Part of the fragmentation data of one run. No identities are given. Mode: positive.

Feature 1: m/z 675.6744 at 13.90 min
peaks = [(161.8019, 4), (163.1477, 4), (182.9739, 3), (184.0731, 100), (185.0770, 27), (186.0782, 7), (198.0202, 4), (223.9027, 4), (303.3049, 8), (321.3144, 20), (331.8711, 4), (338.3411, 55), (408.7739, 4), (450.8749, 5), (468.4656, 5), (587.0903, 4), (591.5071, 4), (611.3732, 4)]

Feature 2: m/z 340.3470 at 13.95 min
peaks = [(135.9833, 2), (213.1470, 2), (228.2363, 2), (242.1994, 2), (255.2213, 3), (256.2415, 4), (270.2621, 3), (284.2649, 3), (303.2761, 3), (304.3081, 6), (305.2687, 47), (322.2488, 12), (323.2767, 100)]

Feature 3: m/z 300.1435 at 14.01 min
peaks = [(80.8922, 4), (97.0363, 5), (114.1092, 10), (144.1659, 5), (157.1677, 16), (168.1764, 21), (194.9603, 18), (196.1924, 3), (200.1727, 5), (226.1153, 4), (239.9324, 15), (241.1843, 4), (242.0919, 5), (254.2613, 8), (258.2644, 7), (272.3044, 14), (282.3495, 74), (283.3145, 100)]

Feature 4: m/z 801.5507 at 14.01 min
peaks = [(97.1240, 2), (184.0730, 37), (185.0768, 3), (203.1428, 4), (219.1741, 100), (391.2420, 2), (421.2423, 2), (480.5798, 3), (506.3389, 2), (576.1109, 3), (581.1385, 2), (721.7551, 3), (773.3470, 3)]

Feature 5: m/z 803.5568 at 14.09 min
peaks = [(203.1100, 7), (204.1102, 5), (219.1283, 100), (220.1328, 77), (221.1399, 17), (561.2280, 2), (562.2205, 2), (729.7897, 5), (730.5003, 7), (784.6961, 3), (785.8287, 15), (786.5602, 20)]

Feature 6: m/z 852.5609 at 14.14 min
peaks = [(183.9142, 34), (440.9865, 29), (569.7254, 31), (575.4703, 30), (632.6142, 26), (634.2227, 51), (661.4715, 26), (722.4045, 33), (757.3961, 71), (767.2434, 100), (768.1862, 80), (792.3745, 55), (793.2676, 70), (794.5454, 30), (803.6570, 29), (820.2357, 40), (834.6212, 97), (835.5594, 54)]

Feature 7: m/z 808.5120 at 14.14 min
peaks = [(152.0068, 16), (153.0107, 1), (219.1745, 9), (220.1780, 5), (241.1565, 9), (242.1598, 5), (370.1739, 41), (371.1770, 29), (372.1796, 3), (588.3416, 14), (589.3444, 34), (590.3477, 7), (808.5143, 100)]

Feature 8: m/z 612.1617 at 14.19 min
peaks = [(138.0467, 2), (149.0963, 5), (207.0318, 5), (221.0824, 3), (223.0636, 70), (225.0423, 15), (266.9989, 4), (279.7461, 2), (281.0509, 66), (285.0080, 9), (296.2159, 3), (297.0834, 10), (299.0612, 45), (355.0695, 100), (370.6996, 2), (387.0782, 2), (415.3855, 3)]

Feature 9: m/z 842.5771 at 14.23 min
peaks = [(312.2763, 39), (517.0192, 15), (588.2524, 23), (617.5894, 24), (662.7411, 57), (665.5983, 27), (706.3986, 32), (726.3382, 12), (757.5879, 100), (764.4484, 33), (779.5122, 12), (782.4395, 16), (783.4897, 82), (796.6719, 21), (807.7606, 29), (810.6927, 32), (824.0351, 32), (824.7831, 43)]

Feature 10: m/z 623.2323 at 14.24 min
peaks = [(295.1834, 4), (301.1822, 4), (339.3718, 6), (449.4559, 7), (493.2266, 6), (502.9454, 11), (506.2133, 6), (511.3282, 23), (537.9205, 11), (538.8284, 5), (554.5991, 5), (565.1891, 5), (567.2443, 100), (577.3896, 6), (604.5748, 11), (605.4443, 11), (606.4560, 4), (614.9305, 11)]

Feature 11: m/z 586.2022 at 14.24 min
peaks = [(237.0794, 68), (238.0802, 42), (239.0760, 100), (240.0770, 23), (241.0726, 17), (313.0955, 8), (314.0974, 3), (315.0956, 3)]

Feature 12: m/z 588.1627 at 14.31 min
peaks = [(237.0324, 4), (238.0486, 5), (239.0618, 16), (240.0450, 12), (241.0762, 11), (315.2122, 3), (375.1110, 2), (377.1050, 4), (537.2264, 7), (538.3203, 12), (539.0951, 100), (588.1682, 63)]

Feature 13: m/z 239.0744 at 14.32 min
peaks = [(89.0467, 12), (103.9504, 29), (123.0230, 13), (132.9592, 65), (138.9765, 18), (141.0425, 10), (146.8712, 35), (160.1179, 22), (160.9964, 19), (165.2055, 14), (176.9238, 10), (181.0843, 45), (193.0981, 22), (195.1798, 16), (203.1435, 51), (221.1869, 100), (223.8546, 33), (225.0242, 8)]

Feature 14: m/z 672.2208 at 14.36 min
peaks = [(149.0448, 6), (163.0604, 20), (181.0711, 4), (221.0844, 12), (237.0793, 100), (239.0950, 3), (253.0740, 18), (281.0509, 17), (299.0615, 10), (311.0978, 11), (327.0929, 72), (341.0175, 7), (355.0697, 73), (359.0291, 5), (400.9840, 4), (401.1116, 5), (415.0367, 9), (429.0883, 13)]

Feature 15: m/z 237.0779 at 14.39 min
peaks = [(73.0410, 12), (103.9463, 43), (105.0353, 14), (106.9386, 18), (111.1197, 6), (149.1418, 4), (172.1608, 10), (177.1505, 24), (177.9568, 23), (179.1103, 16), (191.0569, 42), (195.0388, 8), (203.0730, 8), (219.1712, 100)]

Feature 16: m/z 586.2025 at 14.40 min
peaks = [(237.0793, 61), (238.0800, 40), (239.0759, 100), (240.0774, 20), (241.0720, 15), (311.0991, 3), (312.0986, 3), (313.0959, 8), (314.0971, 2), (315.0934, 4)]

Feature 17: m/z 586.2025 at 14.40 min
peaks = [(237.0321, 10), (238.0583, 7), (239.0406, 14), (240.0245, 5), (240.9935, 4), (313.0599, 4), (373.0182, 2), (374.9794, 4), (534.9526, 3), (536.1965, 12), (537.0620, 100)]

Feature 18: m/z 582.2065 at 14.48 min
peaks = [(237.0706, 43), (311.1067, 6), (371.0558, 8), (532.3638, 11), (533.0978, 100)]

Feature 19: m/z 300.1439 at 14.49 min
peaks = [(118.0964, 6), (119.0546, 4), (142.0936, 22), (168.0788, 4), (192.1812, 5), (193.1937, 5), (195.1970, 5), (212.2142, 19), (240.2656, 58), (241.2394, 3), (242.0923, 31), (254.1497, 6), (259.2754, 5), (263.8659, 4), (266.1931, 9), (281.2910, 17), (282.3122, 85), (283.2624, 100)]

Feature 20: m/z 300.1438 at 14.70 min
peaks = [(114.1382, 5), (126.0305, 4), (149.0323, 4), (178.9122, 3), (189.0551, 8), (189.9833, 3), (197.1855, 6), (226.2011, 5), (234.0206, 6), (240.1288, 18), (241.9499, 5), (254.3194, 5), (257.9695, 18), (265.2571, 4), (268.0457, 6), (272.1724, 5), (282.1373, 81), (283.1967, 100)]

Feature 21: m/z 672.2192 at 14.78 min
peaks = [(237.0521, 16), (253.0490, 22), (311.1560, 2), (327.0883, 5), (355.0489, 46), (401.0890, 3), (429.1104, 3), (575.5217, 2), (577.0069, 37), (621.9153, 5), (623.1021, 100), (654.4216, 3), (655.2971, 3)]

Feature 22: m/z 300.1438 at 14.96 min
peaks = [(98.0611, 5), (152.1549, 18), (156.1781, 7), (157.9410, 9), (169.0723, 7), (179.1308, 6), (181.0748, 7), (183.1594, 9), (232.0047, 9), (235.9512, 11), (240.0587, 10), (242.1843, 6), (244.2524, 7), (246.0367, 7), (265.2949, 7), (282.2104, 37), (283.1331, 61), (300.1426, 100)]

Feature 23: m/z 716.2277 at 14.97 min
peaks = [(147.0653, 3), (149.0449, 12), (207.0315, 4), (221.0844, 5), (223.0635, 13), (225.0428, 9), (237.0793, 69), (266.9988, 14), (281.0512, 28), (285.0096, 26), (299.0614, 17), (311.1000, 3), (341.0175, 47), (355.0697, 100), (359.0285, 30), (371.1014, 6), (415.0362, 2), (429.0885, 16)]

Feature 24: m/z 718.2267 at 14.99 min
peaks = [(149.0444, 17), (223.0639, 22), (237.0791, 93), (238.0800, 31), (239.0754, 29), (266.9994, 17), (281.0509, 31), (285.0095, 31), (341.0174, 44), (342.0182, 25), (343.0150, 45), (355.0695, 90), (356.0702, 55), (357.0672, 100), (359.0278, 27), (360.0290, 17), (361.0262, 30), (431.0860, 20)]

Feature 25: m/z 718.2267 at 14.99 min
peaks = [(355.1061, 16), (356.0788, 9), (357.1105, 17), (371.1599, 14), (372.1158, 8), (373.0975, 23), (429.0989, 44), (430.1069, 40), (431.0661, 100), (445.0707, 19), (446.1123, 16), (447.1005, 42), (521.1127, 7), (653.0555, 13), (667.6755, 8), (668.5583, 22), (669.1750, 90), (683.1775, 61)]

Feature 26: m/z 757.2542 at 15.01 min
peaks = [(184.1172, 36), (503.2374, 14), (569.4797, 15), (571.3880, 10), (621.4089, 16), (669.3824, 11), (672.2401, 25), (683.4172, 14), (694.6849, 17), (696.8731, 14), (697.5897, 21), (698.4886, 100), (713.0216, 13), (720.7687, 15), (721.8591, 10), (738.4833, 25), (739.7911, 71), (740.6616, 10)]

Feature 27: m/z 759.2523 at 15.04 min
peaks = [(184.1201, 100), (391.1102, 23), (430.1102, 23), (555.3170, 22), (616.5242, 45), (640.6504, 19), (641.7840, 38), (653.9505, 21), (665.3636, 20), (669.5278, 20), (671.5335, 19), (698.5010, 31), (699.5804, 98), (713.4759, 47), (740.6765, 40), (741.8518, 99), (750.6092, 52), (751.2241, 22)]

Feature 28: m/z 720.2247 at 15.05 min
peaks = [(357.0815, 18), (357.9904, 10), (373.0491, 22), (374.1206, 8), (428.9568, 13), (430.0385, 23), (431.0095, 73), (432.0262, 42), (433.0125, 57), (447.0527, 28), (448.0818, 22), (449.0399, 25), (465.3603, 10), (466.2448, 12), (655.1671, 14), (670.3994, 37), (671.0803, 100), (685.0475, 67)]

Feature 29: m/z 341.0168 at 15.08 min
peaks = [(168.9693, 4), (180.9903, 5), (189.0132, 4), (192.8248, 5), (196.9629, 3), (209.1210, 10), (281.3386, 8), (283.2864, 3), (284.2971, 3), (285.3384, 7), (294.9575, 6), (299.2252, 7), (305.3395, 10), (306.3690, 3), (323.1669, 31), (324.9978, 100), (325.9762, 66), (326.8163, 4)]

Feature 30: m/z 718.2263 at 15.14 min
peaks = [(281.1741, 5), (297.1443, 5), (355.0891, 17), (356.9984, 18), (371.1519, 16), (372.1832, 7), (373.0553, 18), (429.0471, 46), (430.0819, 38), (431.0539, 100), (445.0825, 19), (446.1027, 14), (447.0659, 36), (521.1760, 7), (653.1222, 14), (668.6099, 35), (669.2202, 51), (683.1711, 65)]

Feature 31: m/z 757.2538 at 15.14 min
peaks = [(184.0277, 10), (196.9655, 18), (229.0493, 10), (339.2474, 14), (479.5142, 13), (485.2058, 11), (499.2360, 8), (500.7020, 10), (557.6855, 8), (574.8497, 16), (621.6381, 14), (659.6478, 7), (672.7884, 8), (681.2972, 14), (697.6152, 24), (699.2161, 12), (700.3914, 17), (739.4543, 100)]

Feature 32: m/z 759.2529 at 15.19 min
peaks = [(183.9903, 71), (281.1078, 31), (282.0673, 28), (367.2230, 29), (433.1022, 29), (455.1245, 35), (504.1246, 36), (520.2834, 46), (629.2972, 28), (645.5867, 46), (671.5802, 31), (677.2396, 55), (699.4442, 35), (700.4280, 43), (729.5072, 46), (740.6061, 64), (741.4464, 100), (742.5010, 28)]

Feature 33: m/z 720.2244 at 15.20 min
peaks = [(184.0719, 16), (283.0856, 9), (357.1073, 23), (373.1069, 20), (374.1533, 9), (430.2013, 21), (431.1731, 55), (432.1335, 22), (433.1621, 37), (447.1174, 18), (448.1982, 16), (449.1517, 21), (466.2784, 8), (655.2052, 15), (669.2903, 8), (670.9422, 100), (684.9885, 47), (702.6417, 10)]

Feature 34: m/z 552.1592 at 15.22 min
peaks = [(147.0656, 10), (149.0447, 30), (163.0603, 4), (167.0555, 3), (221.0841, 10), (237.0794, 4), (239.0951, 3), (281.0509, 100), (299.0614, 68), (326.9654, 6), (341.0173, 14), (344.9766, 8), (359.0286, 10), (415.0366, 55), (439.2045, 3), (440.2064, 8), (503.1073, 17)]

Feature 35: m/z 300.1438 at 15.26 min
peaks = [(126.0701, 15), (154.9267, 11), (166.9494, 11), (167.8452, 20), (170.9213, 15), (200.1068, 8), (208.1008, 11), (212.0999, 11), (223.1495, 34), (240.1302, 46), (241.0948, 19), (254.2383, 37), (255.1815, 8), (256.0962, 8), (258.0218, 42), (265.1257, 18), (276.8844, 12), (283.1823, 100)]

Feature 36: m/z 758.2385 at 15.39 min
peaks = [(147.0658, 13), (149.0446, 46), (184.0732, 71), (221.0842, 26), (223.0636, 12), (239.0946, 10), (281.0511, 36), (285.0101, 16), (297.0457, 100), (299.0617, 22), (341.0172, 28), (344.9760, 13), (355.0698, 59), (359.0280, 25), (371.0650, 18), (415.0365, 36), (460.9511, 44), (475.0029, 31)]

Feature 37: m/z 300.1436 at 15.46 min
peaks = [(128.1174, 8), (136.9310, 11), (154.1268, 11), (162.1008, 14), (166.1011, 6), (167.9778, 10), (212.0975, 16), (236.1877, 9), (239.2695, 13), (240.2165, 37), (241.0381, 10), (254.2733, 7), (258.1696, 20), (264.0651, 20), (272.2201, 11), (276.9946, 7), (282.1990, 82), (283.2391, 100)]

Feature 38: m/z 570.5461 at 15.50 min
peaks = [(121.0242, 5), (123.0519, 6), (135.0042, 10), (137.0390, 4), (149.0301, 6), (153.0617, 3), (158.1938, 3), (172.2021, 3), (207.1559, 6), (225.1538, 46), (254.2619, 20), (271.3333, 7), (272.2568, 100), (328.2792, 13), (496.4639, 12), (514.4390, 4), (552.2622, 4), (553.3857, 9)]

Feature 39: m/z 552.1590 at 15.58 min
peaks = [(147.0657, 9), (149.0449, 28), (163.0605, 6), (167.0555, 3), (221.0845, 10), (237.0795, 7), (239.0952, 3), (281.0512, 100), (297.0461, 3), (299.0617, 65), (326.9657, 6), (341.0177, 13), (344.9765, 7), (355.0700, 3), (359.0285, 9), (415.0369, 57), (503.1076, 19)]

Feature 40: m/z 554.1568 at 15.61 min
peaks = [(147.0656, 16), (149.0447, 50), (151.0413, 12), (163.0605, 9), (221.0841, 12), (281.0510, 86), (282.0515, 40), (283.0480, 100), (299.0617, 56), (300.0617, 30), (301.0589, 68), (343.0151, 20), (346.9733, 11), (361.0264, 11), (415.0366, 13), (416.0361, 15), (417.0346, 99), (505.1050, 37)]

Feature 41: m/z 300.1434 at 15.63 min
peaks = [(111.0671, 11), (114.1366, 20), (139.0826, 10), (141.1131, 6), (168.1034, 19), (174.1561, 8), (184.2091, 9), (197.0909, 8), (208.1871, 7), (223.2779, 6), (240.2268, 41), (244.1977, 12), (249.0884, 6), (255.1964, 11), (256.1832, 6), (265.1269, 30), (282.3112, 74), (283.2079, 100)]

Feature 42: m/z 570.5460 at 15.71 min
peaks = [(123.0433, 6), (135.0459, 9), (137.0701, 4), (149.0833, 5), (225.1703, 35), (254.3009, 18), (271.3099, 7), (272.3077, 81), (328.3187, 9), (371.2156, 8), (458.2044, 10), (496.5220, 13), (513.4706, 21), (514.2435, 100), (515.2847, 10), (552.5185, 6), (553.3771, 18), (570.5496, 65)]

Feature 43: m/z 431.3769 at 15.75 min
peaks = [(149.0598, 7), (163.0378, 11), (164.0901, 10), (165.0282, 100), (166.0438, 71), (167.0171, 50), (177.0717, 7), (191.0848, 9), (205.1260, 18), (206.1257, 19), (207.0891, 13), (219.0961, 9), (220.1153, 10), (221.1286, 7), (402.3065, 33), (403.3004, 22), (412.3305, 29), (413.3181, 40)]

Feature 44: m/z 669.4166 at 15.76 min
peaks = [(91.0037, 40), (103.8962, 31), (223.0247, 76), (360.0811, 42), (499.2357, 100), (555.2983, 75), (590.5254, 35)]

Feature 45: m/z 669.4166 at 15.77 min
peaks = [(223.1025, 17), (400.8653, 23), (470.4026, 44), (481.2656, 16), (539.2237, 29), (548.3051, 90), (569.4067, 21), (587.5334, 31), (595.2650, 16), (606.2083, 43), (608.6668, 20), (609.3987, 52), (611.2086, 100), (634.1646, 21), (650.5226, 44), (651.5051, 80), (652.4638, 48), (654.1021, 17)]

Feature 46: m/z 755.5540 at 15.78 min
peaks = [(95.0852, 4), (109.1008, 3), (121.1012, 2), (124.9997, 3), (135.1168, 2), (184.0732, 99), (185.0766, 12), (225.2214, 6), (272.2968, 8), (299.2585, 4), (346.3334, 4), (359.3282, 5), (570.5472, 100)]

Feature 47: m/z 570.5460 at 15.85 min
peaks = [(121.0147, 5), (122.9927, 5), (125.0377, 3), (134.9774, 11), (137.0254, 5), (149.0475, 5), (153.0007, 3), (158.1111, 3), (163.0204, 4), (207.2072, 5), (225.0958, 44), (254.1982, 19), (271.2183, 6), (272.2093, 100), (328.2733, 15), (496.4141, 12), (514.4276, 5), (553.4178, 5)]

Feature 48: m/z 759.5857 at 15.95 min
peaks = [(184.0144, 61), (186.1448, 18), (281.0396, 26), (281.9699, 21), (430.0909, 30), (570.3291, 20), (573.4643, 18), (574.5238, 26), (614.8770, 19), (629.3182, 18), (640.3812, 17), (682.0649, 23), (697.4393, 31), (699.5138, 76), (700.4313, 50), (701.4259, 100), (741.5373, 62), (742.5156, 39)]

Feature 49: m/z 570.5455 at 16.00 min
peaks = [(121.0779, 4), (123.0886, 5), (134.9933, 9), (136.8821, 5), (149.1129, 7), (151.1256, 4), (153.0231, 5), (158.1471, 4), (163.0891, 4), (207.1944, 5), (225.1426, 49), (226.1726, 3), (254.2527, 24), (271.2593, 6), (272.2352, 100), (328.3568, 17), (496.4358, 15), (514.4997, 4)]

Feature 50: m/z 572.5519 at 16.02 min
peaks = [(121.0043, 5), (123.0128, 7), (135.0195, 15), (136.0212, 8), (137.0369, 8), (149.0580, 9), (153.0380, 5), (225.1933, 47), (226.1525, 35), (254.2485, 19), (255.2425, 23), (272.2772, 92), (273.2618, 100), (328.2987, 12), (329.2944, 17), (497.5654, 21), (498.6072, 5), (515.4833, 5)]

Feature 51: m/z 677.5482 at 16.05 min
peaks = [(184.0606, 100), (185.0457, 36), (186.0167, 16), (659.6125, 15)]

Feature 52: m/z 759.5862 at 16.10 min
peaks = [(94.0719, 6), (122.8451, 7), (127.9861, 6), (134.0462, 6), (147.9981, 7), (184.0731, 100), (185.0769, 20), (186.0782, 8), (221.0846, 7), (351.7805, 7), (450.3584, 6), (584.9468, 6), (589.7721, 6), (638.4217, 7), (699.6138, 6)]

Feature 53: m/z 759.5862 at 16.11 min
peaks = [(184.0253, 48), (281.0842, 51), (282.2112, 30), (429.0663, 16), (430.0930, 18), (504.1503, 55), (573.1955, 17), (618.5190, 44), (635.5801, 20), (661.4830, 17), (673.8527, 22), (697.4135, 33), (699.4066, 45), (700.3849, 60), (701.4166, 53), (710.1389, 100), (741.4366, 95), (742.2913, 42)]

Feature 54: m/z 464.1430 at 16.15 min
peaks = [(114.0324, 3), (119.9316, 3), (122.8321, 5), (123.8418, 3), (149.0448, 20), (151.0411, 8), (275.8160, 3), (292.6989, 3), (326.9809, 5), (341.0162, 18), (342.0182, 18), (343.0155, 100), (355.2244, 3), (359.0284, 15), (360.0294, 9), (361.0259, 65), (431.0864, 33), (445.3323, 3)]

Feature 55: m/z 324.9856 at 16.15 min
peaks = [(123.0238, 12), (153.1806, 15), (183.1469, 9), (194.9567, 14), (206.9435, 10), (240.9501, 35), (247.2677, 28), (255.3164, 22), (265.1383, 37), (266.8519, 34), (275.2385, 33), (279.1986, 10), (289.1834, 10), (290.2040, 10), (306.2105, 49), (307.3279, 100), (308.0718, 23), (313.8812, 14)]

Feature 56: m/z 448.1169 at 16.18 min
peaks = [(147.0657, 9), (149.0449, 32), (149.0630, 5), (150.0432, 9), (151.0417, 15), (225.0418, 4), (226.0437, 4), (227.0385, 4), (326.9806, 4), (327.9827, 9), (341.0039, 4), (342.0185, 22), (343.0154, 47), (344.0152, 100), (360.0300, 15), (361.0260, 32), (362.0261, 66), (432.0880, 5)]

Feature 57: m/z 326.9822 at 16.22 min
peaks = [(310.9614, 1), (326.9843, 100)]

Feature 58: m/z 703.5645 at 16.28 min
peaks = [(184.0193, 100), (185.0179, 32), (186.0819, 9), (684.5490, 3), (685.5244, 13)]

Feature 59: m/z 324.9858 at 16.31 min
peaks = [(98.0864, 11), (122.9630, 16), (163.1846, 10), (193.1308, 27), (197.0177, 8), (217.1256, 14), (227.2217, 29), (247.2444, 13), (251.1631, 41), (261.2095, 19), (262.9301, 9), (264.2354, 9), (265.1075, 8), (267.1859, 10), (282.9460, 14), (289.2746, 35), (307.3430, 100), (308.3629, 10)]

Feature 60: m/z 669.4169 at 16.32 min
peaks = [(237.0500, 7), (240.1031, 3), (254.3215, 4), (409.2310, 3), (539.2823, 5), (544.4949, 12), (545.4542, 14), (569.5024, 4), (570.5486, 4), (571.5761, 3), (609.4219, 3), (611.2828, 100), (612.6556, 7), (624.4711, 3), (641.5886, 4), (651.4901, 5), (652.4696, 4), (654.5035, 5)]

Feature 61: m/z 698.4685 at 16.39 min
peaks = [(517.4107, 3), (518.7230, 3), (536.4727, 3), (574.5751, 2), (611.2729, 100), (638.4030, 24), (639.3789, 42), (662.5267, 2), (663.4372, 3), (680.4347, 5), (681.5094, 8)]

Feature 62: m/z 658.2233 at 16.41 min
peaks = [(163.0604, 6), (237.0794, 100), (238.0799, 31), (239.0759, 42), (311.0978, 5), (312.0987, 2), (313.0957, 4)]

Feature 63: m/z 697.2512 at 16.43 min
peaks = [(262.3006, 6), (272.2826, 5), (377.2788, 3), (429.0829, 4), (504.5053, 4), (514.4949, 4), (516.4898, 28), (517.5005, 17), (534.5325, 9), (535.4617, 15), (579.1578, 3), (583.2713, 3), (637.2763, 7), (638.5283, 100), (665.6818, 3), (678.6755, 5), (679.5430, 8), (688.7560, 4)]

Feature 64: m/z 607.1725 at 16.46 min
peaks = [(147.0655, 4), (149.0447, 18), (163.0603, 100), (181.0709, 19), (207.0322, 7), (221.0841, 11), (225.0427, 18), (237.0792, 54), (241.0377, 4), (281.0509, 29), (297.0458, 4), (299.0612, 20), (311.0977, 23), (341.0175, 6), (355.0694, 5), (359.0285, 4), (385.1165, 4), (415.0370, 3)]

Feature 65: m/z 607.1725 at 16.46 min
peaks = [(132.9527, 8), (149.0082, 5), (162.9997, 80), (180.8918, 5), (207.0260, 4), (223.1274, 3), (237.0618, 100), (237.7455, 2), (281.0544, 4), (311.1100, 82), (355.0522, 4), (385.0809, 76), (429.1585, 4), (503.1325, 3)]

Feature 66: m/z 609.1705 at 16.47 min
peaks = [(149.0447, 16), (163.0604, 100), (164.0599, 13), (165.0568, 22), (181.0710, 22), (221.0843, 7), (225.0428, 12), (237.0793, 43), (238.0797, 13), (239.0757, 19), (281.0510, 18), (282.0519, 7), (283.0489, 12), (299.0624, 10), (301.0588, 10), (311.0977, 16), (312.0981, 8), (313.0954, 13)]

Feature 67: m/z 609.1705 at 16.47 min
peaks = [(132.9087, 12), (148.9719, 7), (162.9529, 100), (163.9456, 25), (164.9471, 26), (180.9046, 8), (206.9844, 5), (236.9853, 100), (237.9753, 33), (238.9912, 46), (282.9353, 6), (311.0097, 50), (312.0100, 30), (313.0092, 49), (384.9800, 40), (386.0346, 31), (387.0090, 82), (430.9851, 6)]

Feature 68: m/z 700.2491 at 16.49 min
peaks = [(184.1012, 47), (312.2242, 17), (351.2762, 24), (364.2667, 34), (367.1514, 32), (396.8411, 20), (510.5707, 44), (522.4955, 19), (524.5099, 18), (576.6774, 100), (584.6540, 18), (605.1339, 28), (615.2477, 27), (640.5388, 63), (641.5927, 39), (642.5063, 50), (681.6757, 54), (683.7350, 31)]

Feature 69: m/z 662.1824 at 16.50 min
peaks = [(237.0524, 4), (238.1083, 3), (239.0067, 9), (240.0131, 3), (241.0417, 4), (611.1060, 4), (612.4920, 24), (613.1019, 100)]

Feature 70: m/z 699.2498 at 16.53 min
peaks = [(295.1655, 37), (337.4125, 4), (349.2671, 18), (356.0819, 11), (369.2778, 35), (373.0129, 20), (426.1669, 16), (441.3578, 46), (463.3544, 10), (507.4462, 24), (517.7003, 41), (574.4526, 19), (585.4558, 14), (612.1324, 12), (638.6879, 40), (639.5146, 81), (640.4671, 55), (681.2085, 100)]

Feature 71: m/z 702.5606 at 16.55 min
peaks = [(184.0184, 100), (185.0119, 16), (683.6575, 3), (684.5358, 13)]

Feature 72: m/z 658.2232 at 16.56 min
peaks = [(163.0604, 7), (237.0793, 100), (238.0798, 30), (239.0758, 43), (311.0977, 6), (313.0960, 3)]

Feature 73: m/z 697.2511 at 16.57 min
peaks = [(237.1731, 6), (272.1797, 6), (283.0785, 8), (355.0808, 6), (443.0707, 9), (451.3162, 9), (453.1460, 13), (454.7807, 6), (467.2585, 10), (516.3730, 28), (517.5859, 28), (598.5472, 15), (638.4214, 100), (639.4174, 5), (641.3933, 16), (649.4070, 7), (679.4163, 14), (680.4296, 24)]

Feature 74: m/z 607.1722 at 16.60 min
peaks = [(147.0654, 3), (149.0448, 19), (163.0604, 100), (181.0710, 19), (207.0322, 7), (221.0840, 9), (225.0428, 18), (237.0793, 56), (241.0383, 3), (281.0509, 32), (297.0455, 5), (299.0614, 21), (311.0979, 28), (341.0176, 6), (355.0691, 5), (359.0287, 4), (385.1162, 4), (415.0357, 3)]

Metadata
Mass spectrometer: LTQ Velos ETD
Run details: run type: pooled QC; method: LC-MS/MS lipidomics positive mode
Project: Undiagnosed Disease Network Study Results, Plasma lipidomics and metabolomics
